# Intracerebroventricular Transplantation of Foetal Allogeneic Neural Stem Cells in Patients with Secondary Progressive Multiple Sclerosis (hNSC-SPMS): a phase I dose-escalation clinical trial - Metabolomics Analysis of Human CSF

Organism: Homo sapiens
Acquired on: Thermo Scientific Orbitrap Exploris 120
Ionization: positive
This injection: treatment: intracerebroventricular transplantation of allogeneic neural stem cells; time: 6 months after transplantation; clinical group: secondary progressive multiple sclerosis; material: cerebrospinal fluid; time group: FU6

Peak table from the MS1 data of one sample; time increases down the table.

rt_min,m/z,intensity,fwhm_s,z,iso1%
0.06,305.8995,1.4e5,4,-,-
0.06,188.0004,1.4e5,7,-,-
0.06,157.9738,1.2e5,6,-,-
0.06,116.5243,1.2e5,3,-,-
0.06,109.5218,1.1e5,9,-,-
0.06,296.0380,8.7e4,3,-,-
0.06,77.0011,6.7e4,3,-,-
0.06,235.9598,6.1e4,7,-,-
0.06,656.2267,4.6e4,10,-,-
0.06,163.9839,4.4e4,2,-,-
0.06,197.9848,4.2e4,9,-,-
0.06,167.9985,2.4e5,6,-,-
0.06,160.9643,1.6e5,6,-,-
0.06,201.9909,1.2e5,7,-,-
0.06,101.0118,1.1e5,6,-,-
0.06,152.9949,1.0e5,7,-,-
0.06,582.2076,7.8e4,9,1,57
0.06,87.5057,6.1e4,3,-,-
0.06,247.9433,6.1e4,4,-,-
0.06,78.5004,5.7e4,6,-,-
0.06,127.9722,4.8e4,4,-,-
0.06,264.8729,4.5e4,4,-,-
0.06,277.8602,4.5e4,5,-,-
0.07,99.0125,5.3e5,7,-,-
0.07,287.8889,5.2e5,4,-,-
0.07,90.0072,3.0e5,7,-,-
0.07,183.9856,1.0e5,5,-,-
0.07,114.9643,9.5e4,7,-,-
0.07,98.0162,9.3e4,4,-,-
0.07,110.5188,9.1e4,6,-,-
0.07,119.0295,8.8e4,4,-,-
0.07,112.5197,7.3e4,3,-,-
0.07,331.9155,6.9e4,7,-,-
0.07,129.9790,6.1e4,7,-,-
0.07,89.0109,5.3e4,7,-,-
0.07,100.9320,4.5e4,6,-,-
0.07,193.9890,4.3e4,2,-,-
0.07,112.5279,5.2e5,8,-,-
0.07,109.0226,3.1e5,7,-,-
0.07,115.9643,2.5e5,32,-,-
0.07,111.9685,2.5e5,7,-,-
0.07,178.9907,1.2e5,10,-,-
0.07,112.9670,1.1e5,10,-,-
0.07,149.9880,7.8e4,4,-,-
0.07,86.0065,7.5e4,5,-,-
0.07,333.0473,5.9e4,6,-,-
0.07,138.9801,5.7e4,6,-,-
0.07,160.9696,4.8e4,7,-,-
0.08,143.9590,1.3e5,21,-,-
0.08,200.9957,5.5e4,8,-,-
0.08,191.9621,4.6e4,9,-,-
0.08,191.0012,4.5e4,6,-,-
0.08,112.5198,7.3e4,14,-,-
0.09,119.5175,5.0e4,5,-,-
0.09,74.0600,4.2e4,24,-,-
0.10,98.0162,6.8e4,3,-,-
0.11,91.0060,3.1e5,35,-,-
0.14,165.9829,1.0e5,11,-,-
0.15,201.1121,4.2e4,28,-,-
0.16,485.8120,1.2e5,21,-,-
0.16,508.8281,4.3e4,19,-,-
0.17,467.8014,1.4e5,19,1,21
0.18,75.0998,4.5e4,24,-,-
0.19,98.0162,4.3e4,7,-,-
0.19,390.1113,4.4e4,23,-,-
0.19,79.4979,4.1e4,29,-,-
0.21,484.8280,4.8e4,20,-,-
0.21,466.8174,7.3e4,15,-,-
0.21,365.1935,4.3e4,32,-,-
0.22,187.9593,4.7e4,4,-,-
0.24,261.8912,6.7e4,15,-,-
0.24,265.8858,4.4e4,24,-,-
0.24,110.5219,1.3e5,4,-,-
0.24,254.3779,5.1e4,15,-,-
0.25,275.8888,1.7e5,25,-,-
0.26,292.3757,2.3e5,26,-,-
0.26,255.3755,1.6e5,21,-,-
0.26,252.8861,8.9e4,5,-,-
0.26,291.3781,7.5e4,13,-,-
0.26,264.3808,5.9e4,12,-,-
0.28,266.8835,1.6e5,27,-,-
0.28,259.4019,9.3e4,20,-,-
0.29,99.0139,5.0e5,6,-,-
0.29,184.9609,8.0e4,29,-,-
0.30,292.8768,4.4e4,9,-,-
0.31,110.5219,1.3e5,4,-,-
0.32,217.0032,5.6e4,24,-,-
0.32,230.9825,4.4e4,24,-,-
0.33,186.9926,8.0e4,25,-,-
0.33,149.9560,3.0e5,25,-,-
0.33,101.0118,7.9e4,12,-,-
0.34,246.3701,6.2e4,14,-,-
0.35,159.9647,1.5e5,24,-,-
0.35,148.9584,4.6e4,20,-,-
0.36,270.9099,4.6e4,25,-,-
0.36,303.8838,2.7e5,26,-,-
0.37,356.0693,4.5e4,9,-,-
0.39,187.9596,5.9e4,22,-,-
0.39,163.9402,5.3e4,22,-,-
0.39,283.3703,4.6e4,21,-,-
0.40,112.5198,7.6e4,5,-,-
0.40,110.5218,1.0e5,3,-,-
0.41,183.9883,6.1e4,3,-,-
0.41,169.9976,4.4e4,22,-,-
0.42,177.9671,5.0e4,26,-,-
0.42,88.5033,5.0e4,31,-,-
0.43,99.0138,3.6e5,2,-,-
0.44,110.5219,1.0e5,2,-,-
0.45,110.5218,9.9e4,2,-,-
0.45,183.9881,4.6e4,2,-,-
0.47,311.2217,4.0e4,25,-,-
0.48,140.9872,4.1e4,23,-,-
0.49,110.5218,8.5e4,1,-,-
0.49,117.9347,4.2e4,26,-,-
0.50,99.0138,3.5e5,1,-,-
0.50,110.5219,9.6e4,4,-,-
0.51,128.9509,1.1e5,27,-,-
0.52,174.9766,5.1e4,25,-,-
0.53,141.0911,4.0e4,32,-,-
0.53,258.8865,5.3e4,23,-,-
0.53,183.9881,4.4e4,6,-,-
0.53,254.9492,4.2e4,25,-,-
0.53,236.9387,8.0e4,26,-,-
0.53,101.0118,6.5e4,5,-,-
0.55,99.0139,3.4e5,4,-,-
0.56,254.3778,4.0e4,8,-,-
0.57,204.9668,1.2e5,26,-,-
0.59,110.5417,5.1e5,2,-,-
0.59,95.5458,3.0e5,2,-,-
0.59,82.0224,2.9e5,2,-,-
0.59,93.0390,2.5e5,2,-,-
0.59,233.6179,2.5e5,2,2,38
0.59,317.0724,2.3e5,2,2,62
0.59,99.0338,2.2e5,2,-,-
0.59,273.9495,1.7e5,2,-,-
0.59,90.0284,1.5e5,2,-,-
0.59,280.5632,1.4e5,2,-,-
0.59,243.5536,1.2e5,2,-,-
0.59,259.9748,1.2e5,2,-,-
0.59,92.5399,1.1e5,2,-,-
0.59,249.9257,9.1e4,2,-,-
0.60,218.9836,5.4e5,3,-,-
0.60,257.9771,5.4e5,2,-,-
0.60,284.0215,4.3e5,2,-,-
0.60,97.5517,4.2e5,2,-,-
0.60,88.0233,4.0e5,2,-,-
0.60,84.9599,3.7e5,2,-,-
0.60,104.5417,3.6e5,2,-,-
0.60,218.1569,3.5e5,2,-,-
0.60,82.0395,3.2e5,2,-,-
0.60,103.5426,3.1e5,2,-,-
0.60,98.0346,2.9e5,2,-,-
0.60,136.0081,2.6e5,1,-,-
0.60,216.9507,2.5e5,2,-,-
0.60,92.5225,2.5e5,2,-,-
0.60,140.5261,2.4e5,2,-,-
0.60,84.0116,2.2e5,2,-,-
0.60,130.5221,2.1e5,2,-,-
0.60,103.5607,2.1e5,2,-,-
0.60,84.0345,2.1e5,2,-,-
0.60,103.5482,2.1e5,2,-,-
0.60,80.5321,2.1e5,2,-,-
0.60,119.0141,2.0e5,2,-,-
0.60,243.0537,1.9e5,2,-,-
0.60,423.9552,1.7e5,2,-,-
0.60,129.0146,1.6e5,2,-,-
0.60,70.5142,1.6e5,2,-,-
0.60,195.0614,1.5e5,2,-,-
0.60,149.5973,1.5e5,1,-,-
0.60,286.0258,1.5e5,2,-,-
0.60,127.0028,1.5e5,2,-,-
0.60,79.5196,1.4e5,2,-,-
0.60,76.0396,1.4e5,2,-,-
0.60,318.0713,1.4e5,2,-,-
0.60,104.0534,1.4e5,2,-,-
0.60,280.9931,1.3e5,2,-,-
0.60,93.0337,1.3e5,2,-,-
0.60,78.0370,1.2e5,2,-,-
0.60,206.6491,1.2e5,2,-,-
0.60,129.0181,1.1e5,2,-,-
0.60,111.5582,1.1e5,2,-,-
0.60,177.0508,9.7e4,1,-,-
0.60,104.0346,7.7e4,2,-,-
0.60,87.0443,7.4e4,2,-,-
0.60,113.0399,7.3e4,2,-,-
0.60,276.9478,7.2e4,2,-,-
0.60,299.9637,7.0e4,2,-,-
0.60,368.1554,6.7e4,1,-,-
0.60,139.5273,4.9e5,2,-,-
0.60,255.9390,4.2e5,2,-,-
0.60,75.0322,4.0e5,2,-,-
0.60,118.0351,3.6e5,2,-,-
0.60,97.0532,2.9e5,2,-,-
0.60,242.6232,2.6e5,2,2,29
0.60,80.0343,2.0e5,2,-,-
0.60,284.0802,1.8e5,2,-,-
0.60,165.0509,1.8e5,2,-,-
0.60,92.5407,1.8e5,2,-,-
0.60,109.5608,1.7e5,2,-,-
0.60,281.0618,1.7e5,2,-,-
